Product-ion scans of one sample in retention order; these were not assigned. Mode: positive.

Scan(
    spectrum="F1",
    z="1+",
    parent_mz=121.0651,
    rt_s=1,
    MZ=np.array([79.055, 81.046, 91.055, 93.070, 95.050, 103.055, 105.070, 121.065]),
    ab=np.array([6, 10, 26, 100, 8, 9, 5, 50])
)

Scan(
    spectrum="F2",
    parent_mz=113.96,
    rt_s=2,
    MZ=np.array([79.055, 87.056, 90.948, 91.058, 96.081, 97.077, 108.959]),
    ab=np.array([5, 6, 100, 11, 4, 4, 7])
)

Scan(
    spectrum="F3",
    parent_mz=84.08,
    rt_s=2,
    MZ=np.array([83.976, 84.045, 84.056, 84.064, 84.081]),
    ab=np.array([7, 29, 100, 74, 10])
)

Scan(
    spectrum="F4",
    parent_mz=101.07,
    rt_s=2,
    MZ=np.array([83.050, 83.061, 83.086, 84.045, 84.069, 89.003, 90.001, 98.008, 101.071]),
    ab=np.array([88, 22, 3, 15, 4, 24, 7, 8, 100])
)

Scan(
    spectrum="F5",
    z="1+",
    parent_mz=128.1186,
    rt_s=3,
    MZ=np.array([83.061, 83.086, 84.081, 85.077, 86.061, 111.056, 111.092, 116.972, 128.118]),
    ab=np.array([19, 5, 9, 15, 5, 4, 100, 3, 12])
)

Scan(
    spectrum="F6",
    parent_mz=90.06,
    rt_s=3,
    MZ=np.array([77.999, 78.999, 84.946, 87.005, 88.005]),
    ab=np.array([16, 4, 11, 100, 89])
)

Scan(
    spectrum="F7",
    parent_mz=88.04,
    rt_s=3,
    MZ=np.array([77.002, 77.958, 85.007, 86.007, 88.040]),
    ab=np.array([14, 2, 22, 48, 100])
)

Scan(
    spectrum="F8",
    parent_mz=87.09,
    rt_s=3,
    MZ=np.array([76.002, 78.000, 85.008, 87.092]),
    ab=np.array([1, 1, 14, 100])
)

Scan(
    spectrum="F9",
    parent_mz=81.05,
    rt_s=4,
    MZ=np.array([79.019, 79.055]),
    ab=np.array([8, 100])
)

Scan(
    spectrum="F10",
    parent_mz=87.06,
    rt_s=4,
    MZ=np.array([76.003, 77.999, 85.008]),
    ab=np.array([7, 39, 100])
)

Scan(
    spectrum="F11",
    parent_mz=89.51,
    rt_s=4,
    MZ=np.array([77.999, 87.005]),
    ab=np.array([31, 100])
)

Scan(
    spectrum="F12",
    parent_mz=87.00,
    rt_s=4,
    MZ=np.array([77.999, 85.008]),
    ab=np.array([12, 100])
)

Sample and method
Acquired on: Q Exactive
Preparation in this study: 137 standards mixed equimolar at 10 uM, serial 1:10 dilutions to 100 pM; analysed on a Q Exactive, injected in triplicate on different days.
Run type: standard
Method: Q Exactive
Dose: 100 pM
Material: mixture of 137 standard compounds
Project: 137 Standarts QE No Background
Accession: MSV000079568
